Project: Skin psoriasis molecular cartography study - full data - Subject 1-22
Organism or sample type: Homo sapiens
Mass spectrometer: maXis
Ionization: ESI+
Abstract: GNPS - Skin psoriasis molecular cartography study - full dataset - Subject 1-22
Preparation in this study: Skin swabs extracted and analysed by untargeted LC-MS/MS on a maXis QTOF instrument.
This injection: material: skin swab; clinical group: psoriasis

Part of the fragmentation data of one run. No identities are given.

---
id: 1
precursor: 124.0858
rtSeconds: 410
moz: [124.0437,124.0862,124.1723]
I: [9,100,3]

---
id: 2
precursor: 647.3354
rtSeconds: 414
moz: [113.0599,117.0887,202.1772,261.0436,265.1071,311.2321,315.1728,320.0546,347.2600,385.3188,391.2024,439.3502,451.3130,453.3251,457.3918,459.3005,470.3524,483.3609,493.3231,505.3008,527.3878,528.3873,529.3394,529.4012,544.3866,547.4062,559.3868,567.4746,568.3775,613.4964,615.3600,627.4102,628.4456,644.0046,644.0598,647.3385]
I: [4,4,3,4,3,3,3,3,3,2,3,3,3,2,3,2,3,3,4,2,19,3,2,3,2,4,4,3,3,4,2,4,2,2,3,100]

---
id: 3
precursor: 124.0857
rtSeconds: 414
moz: [123.0895,123.5496,124.0388,124.0856,124.2263]
I: [2,5,18,100,4]

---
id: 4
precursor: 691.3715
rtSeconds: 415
moz: [157.0784,164.0427,184.0692,184.1377,227.1416,239.0897,261.1854,273.1845,280.1910,283.1021,289.1993,291.1322,295.1645,305.2768,307.1891,309.2788,347.2443,349.2877,350.2650,363.1982,435.3149,455.2417,481.3157,521.0037,535.3156,537.3395,558.3322,571.4188,572.4233,573.4139,584.6514,587.4151,611.4626,612.4631,687.4847,691.3688]
I: [3,3,2,2,2,2,2,2,2,2,3,3,3,2,3,2,4,3,4,3,2,2,3,2,2,2,2,16,7,2,2,3,3,2,2,100]

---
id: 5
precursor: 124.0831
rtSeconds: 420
moz: [107.0563,124.0860]
I: [5,100]

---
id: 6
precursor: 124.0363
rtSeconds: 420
moz: [82.0658,124.0376]
I: [22,100]

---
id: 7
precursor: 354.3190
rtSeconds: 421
moz: [81.0743,95.0182,111.1143,113.0771,115.0744,125.1371,131.0891,143.1236,145.1012,147.1187,171.1016,209.1725,297.2281,297.2809,313.2467,313.2871,329.2859,331.2565,331.3002,332.3003,333.2964,349.3120,354.3192]
I: [5,11,5,12,6,6,5,4,6,4,6,5,4,4,4,20,4,4,100,8,12,19,94]

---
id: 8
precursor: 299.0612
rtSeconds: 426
moz: [85.0992,193.9817,207.0312,208.0218,213.1583,225.0415,226.0440,236.9842,248.9898,249.9872,250.9874,251.9851,256.2607,256.2820,257.2526,265.0183,266.0257,266.9965,267.9927,268.9966,281.0589,281.1381,282.0531,282.8877,283.0316,283.2549,284.0302,285.0287,285.2779,287.2837,299.0623]
I: [3,1,1,3,4,2,10,3,2,6,5,3,2,4,2,8,2,21,2,2,5,3,4,1,19,2,11,15,1,1,100]

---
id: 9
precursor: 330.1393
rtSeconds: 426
moz: [91.0757,125.0179,125.1347,207.0306,207.1183,209.0239,211.0007,225.0438,227.0431,228.0308,229.0103,239.2404,240.2478,265.0095,266.0197,266.9941,268.9945,281.0530,282.0623,283.0291,284.0354,285.0257,299.0607,300.0591,301.0627,313.1081,313.2696,314.2685,315.0953,316.0917]
I: [12,7,5,5,7,5,4,8,4,5,7,11,5,7,5,14,5,8,6,7,13,7,100,26,20,6,16,7,5,5]

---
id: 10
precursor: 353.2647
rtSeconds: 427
moz: [91.0549,117.0784,118.0672,199.0668,233.1949,250.3062,252.9829,267.0012,269.1011,281.0490,283.0258,296.1535,299.0596,299.3412,300.0595,313.2908,315.0957,331.3035,332.3043,333.3041,336.0074,336.2552,349.3092,351.1300,353.2695]
I: [7,7,5,8,5,5,5,10,8,9,6,4,20,3,11,12,9,62,18,6,3,7,4,9,100]

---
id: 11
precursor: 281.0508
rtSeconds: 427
moz: [95.0827,98.9832,101.9393,165.1578,192.0464,192.9794,205.0853,207.0219,225.0386,226.0368,229.0105,245.1094,248.9837,249.9747,264.0852,265.0171,267.0011,268.0021,281.0522]
I: [9,18,16,25,24,22,14,15,25,14,15,14,55,12,19,71,100,21,72]

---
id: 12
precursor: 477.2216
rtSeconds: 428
moz: [151.1080,159.1168,251.0436,263.2053,268.7862,279.0543,279.0844,307.1071,309.1071,333.0405,347.1683,363.1687,364.1727,390.4129,402.2671,419.2316,420.2361,439.3387,441.3265,459.2631,461.3661,475.3031,477.2250]
I: [12,12,49,12,12,6,18,52,22,12,7,80,19,4,13,49,22,6,7,9,9,15,100]

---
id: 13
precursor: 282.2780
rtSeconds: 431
moz: [93.0711,95.0902,105.0681,109.0995,125.0978,128.1015,137.1313,149.1270,153.1212,165.1591,225.2213,247.2385,258.9688,263.2327,267.0151]
I: [86,79,56,68,59,63,71,61,55,47,61,61,49,45,100]

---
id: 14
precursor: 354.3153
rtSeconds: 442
moz: [82.0255,89.0422,115.0597,117.0735,131.0867,132.0862,147.0811,191.0683,199.0346,203.0950,209.8102,222.0750,226.2138,271.2444,295.2715,301.2537,308.8961,313.2877,331.3046,332.3045,349.3078,354.3192]
I: [5,5,8,7,6,5,12,8,5,9,3,7,7,6,8,4,5,16,77,23,6,100]

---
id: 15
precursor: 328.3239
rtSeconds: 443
moz: [89.0570,90.0905,91.0971,95.0149,109.0965,123.1123,138.1409,143.1059,174.9872,179.1732,186.1292,191.0551,197.0792,207.1230,237.2091,244.9763,251.2675,256.2674,263.2709,265.2035,267.2651,275.8965,293.2932,306.2841,310.3099,311.2899,314.0743,326.2758,328.3194]
I: [6,7,9,8,4,6,11,8,6,7,5,4,5,5,4,5,4,8,6,4,5,3,6,4,6,12,4,5,100]

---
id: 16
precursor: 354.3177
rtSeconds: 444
moz: [95.0161,111.1157,117.0733,129.0893,131.0903,147.1159,163.1108,167.1277,243.2098,251.2706,253.2976,281.2611,293.2737,295.1792,295.3049,313.2951,331.3016,332.3010,333.2984,349.3120,349.3672,350.3080,351.3182,354.3196]
I: [10,5,6,5,4,6,8,5,4,10,6,4,5,4,4,18,100,31,5,14,4,7,5,98]

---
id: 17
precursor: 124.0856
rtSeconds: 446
moz: [90.1053,124.0864]
I: [1,100]

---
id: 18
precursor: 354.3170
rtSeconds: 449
moz: [97.0694,99.0637,113.0787,117.0741,121.0685,123.0836,131.0898,135.0824,136.0856,147.0852,157.1383,165.1258,183.1726,187.1442,189.0909,195.1444,217.0735,271.2568,284.9085,311.8148,313.2930,331.2172,331.3024,332.3065,332.9608,333.3339,339.2928,349.3136,354.3189]
I: [11,10,7,14,10,8,7,6,9,10,5,6,10,8,9,4,10,6,8,4,31,6,90,34,4,5,6,7,100]

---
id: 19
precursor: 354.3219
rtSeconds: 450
moz: [95.0141,99.0620,103.0581,111.0430,113.0760,117.0732,118.0730,121.0681,128.0934,131.0892,147.0813,203.1746,254.1371,261.2270,313.2954,314.2863,327.2118,331.2103,331.2988,332.3071,333.3068,335.3012,338.3086,339.2809,349.3138,354.3198]
I: [4,5,5,5,5,7,7,4,4,9,3,6,3,5,25,5,3,4,76,25,4,5,4,4,12,100]

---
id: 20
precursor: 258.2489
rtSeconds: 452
moz: [89.0642,95.0838,96.0705,103.0773,111.0835,115.0749,131.1024,134.0365,135.1204,137.1329,159.1350,163.8398,195.2106,200.1700,258.2518]
I: [34,29,29,34,29,28,27,10,25,32,24,8,26,16,100]

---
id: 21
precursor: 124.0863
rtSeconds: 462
moz: [123.0925,124.0372,124.0869]
I: [3,13,100]

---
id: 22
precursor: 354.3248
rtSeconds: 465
moz: [93.0387,107.0530,127.0953,165.0920,313.2881,331.3032,332.3023,349.3028]
I: [9,4,5,6,25,100,20,10]

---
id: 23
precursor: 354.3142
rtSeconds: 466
moz: [95.0183,131.0870,313.2904,315.3001,331.3025,332.3042,333.3053,349.3141,354.3161]
I: [8,8,16,4,100,26,6,8,78]

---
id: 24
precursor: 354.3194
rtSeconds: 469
moz: [99.0629,100.0635,103.0565,109.1046,117.0684,131.0874,147.0843,294.2025,313.2906,331.3002,332.3071,333.2955,349.3109,350.3157,351.3020,354.3181]
I: [6,6,4,5,5,4,5,4,23,99,18,7,19,5,5,100]

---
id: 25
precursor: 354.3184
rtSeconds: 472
moz: [95.0159,99.0604,111.0639,131.0896,313.2946,315.2903,331.3008,332.3031,333.3143,349.3113,354.3175]
I: [5,5,4,4,20,4,100,16,4,5,97]

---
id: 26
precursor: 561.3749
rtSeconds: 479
moz: [125.0893,155.1059,165.1601,179.0584,181.1236,206.1989,233.1161,245.1906,263.1555,265.1815,281.1798,304.1743,305.1384,319.2212,390.2522,395.2542,397.1296,403.3076,462.2821,471.3368,545.4214,559.3498,559.3822,559.5014]
I: [46,54,47,41,46,40,49,47,52,39,59,45,46,48,58,47,39,41,39,23,26,54,100,28]

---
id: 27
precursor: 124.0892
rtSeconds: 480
moz: [123.0379,123.0920,124.0370,124.0856]
I: [2,12,11,100]

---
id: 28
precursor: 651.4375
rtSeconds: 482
moz: [89.0594,109.0966,111.0830,115.0777,137.1190,149.0925,171.1395,185.1345,189.1668,203.9047,207.2123,211.0924,213.1248,215.1756,238.1393,269.0726,271.1969,279.1166,285.1699,297.1437,299.1441,339.2907,349.2686,369.1611,396.2037,407.2928,407.3243,417.3516,427.3734,461.3228,477.3257,477.3585,481.3771,515.3983,521.3124,649.4437]
I: [25,19,53,19,23,23,16,26,33,16,18,27,19,21,18,23,19,17,17,32,19,20,18,22,22,16,17,19,38,33,18,18,18,18,25,100]

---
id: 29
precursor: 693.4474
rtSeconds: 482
moz: [209.0880,211.0932,227.1311,303.1773,436.2038,437.2198,505.3492,506.3417,531.3658,690.5175,691.4459,693.4526]
I: [2,2,4,2,2,5,10,2,2,2,39,100]

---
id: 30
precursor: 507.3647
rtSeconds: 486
moz: [89.0653,98.0663,126.0972,179.1020,191.0646,191.1741,195.1027,207.1036,208.0155,223.1314,234.1457,235.2004,237.2129,239.2298,246.0364,271.1564,307.2473,407.3110,427.3441,437.0392,447.3849,449.3441,450.3325,467.3088,474.3474,489.2531,489.3797,489.4270,503.2019,505.3435,505.4462,507.3658]
I: [2,4,5,5,3,4,4,5,3,10,5,5,3,5,3,5,1,4,3,2,5,2,4,2,3,4,2,4,4,4,3,100]

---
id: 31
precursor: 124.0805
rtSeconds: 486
moz: [123.0906,124.0383,124.0869]
I: [4,10,100]

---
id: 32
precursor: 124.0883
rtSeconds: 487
moz: [83.0594,96.0814,124.0865]
I: [2,2,100]

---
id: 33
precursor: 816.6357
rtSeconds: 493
moz: [131.0675,133.0825,160.1175,165.1241,173.1221,175.1331,177.1121,178.0765,178.1175,185.1181,189.1217,197.1129,203.1080,209.1222,222.0985,233.1758,233.2341,239.0917,267.1195,277.2271,295.1588,325.2011,345.2368,387.2337,390.2511,415.2478,415.3131,430.2520,477.3135,491.3311,635.2404,652.4094,680.4625,813.5692,814.5207,816.6348]
I: [9,18,8,8,8,21,20,9,10,10,8,9,9,8,8,9,9,8,8,9,9,11,11,10,7,8,8,8,10,7,7,9,8,13,9,100]

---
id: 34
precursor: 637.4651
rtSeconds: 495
moz: [99.0432,150.0626,155.1056,165.0929,177.0941,187.1464,196.0972,199.1060,211.1023,224.1643,301.0099,308.1537,315.1597,323.1365,339.2095,340.3043,351.2055,355.3463,357.1833,377.2849,378.2318,381.2166,407.3393,449.3396,451.3619,453.3571,455.3665,465.3258,477.3653,495.3253,545.4564,585.3516,619.4059,620.4453,635.4678,637.4650]
I: [8,12,8,13,14,13,7,7,7,9,8,7,9,8,7,8,11,10,6,12,6,8,6,9,17,10,7,6,8,6,6,8,6,12,12,100]

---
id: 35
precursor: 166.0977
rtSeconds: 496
moz: [124.0863,125.0774,148.0895,166.0999]
I: [20,11,20,100]

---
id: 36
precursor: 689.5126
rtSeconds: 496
moz: [101.0598,163.1166,172.1027,177.1082,197.1300,223.0937,233.1176,235.1100,237.1470,277.2891,284.1911,285.0049,293.1268,297.2345,314.2906,332.1743,345.1991,347.9948,389.2424,407.9999,413.1886,413.3047,417.2188,431.3491,434.2410,519.2863,521.2571,541.3746,649.4219,652.3631,653.4169,663.4438,685.5635,687.4722,687.5163,689.5181]
I: [1,1,1,1,2,2,1,1,1,1,1,1,2,1,1,1,1,1,1,1,2,1,1,1,1,2,1,2,1,1,1,1,1,6,3,100]

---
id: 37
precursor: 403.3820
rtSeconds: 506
moz: [89.0588,93.9660,119.0869,121.0993,127.0789,133.0863,149.0261,151.0937,152.0730,152.1026,155.1778,168.0156,205.1887,269.1433,307.2705,311.1866,341.3304,401.2122,401.3405]
I: [45,7,23,18,21,46,47,100,11,26,10,4,18,20,22,16,13,12,19]

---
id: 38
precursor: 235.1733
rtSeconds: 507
moz: [86.0935,175.1199,178.0946]
I: [100,35,32]

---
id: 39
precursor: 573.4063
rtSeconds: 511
moz: [95.0484,130.0541,133.1076,137.0525,157.0828,173.1200,183.0968,193.0479,201.0925,207.0966,227.1985,233.1707,267.1192,283.2749,291.1487,291.1888,317.1721,319.2378,320.1859,327.2604,333.1681,349.2819,369.3462,374.0341,393.2936,413.3727,415.3284,425.2559,431.3524,447.3319,515.4005,525.4228,570.3620,570.4506,571.4582,573.4146]
I: [3,2,3,4,3,3,3,2,4,3,4,3,2,4,4,7,50,2,4,3,2,3,4,3,4,3,3,3,3,3,3,2,3,2,2,100]

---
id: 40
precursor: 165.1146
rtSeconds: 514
moz: [107.0606,124.0858,125.0777,148.0849,165.1120]
I: [8,86,4,25,100]
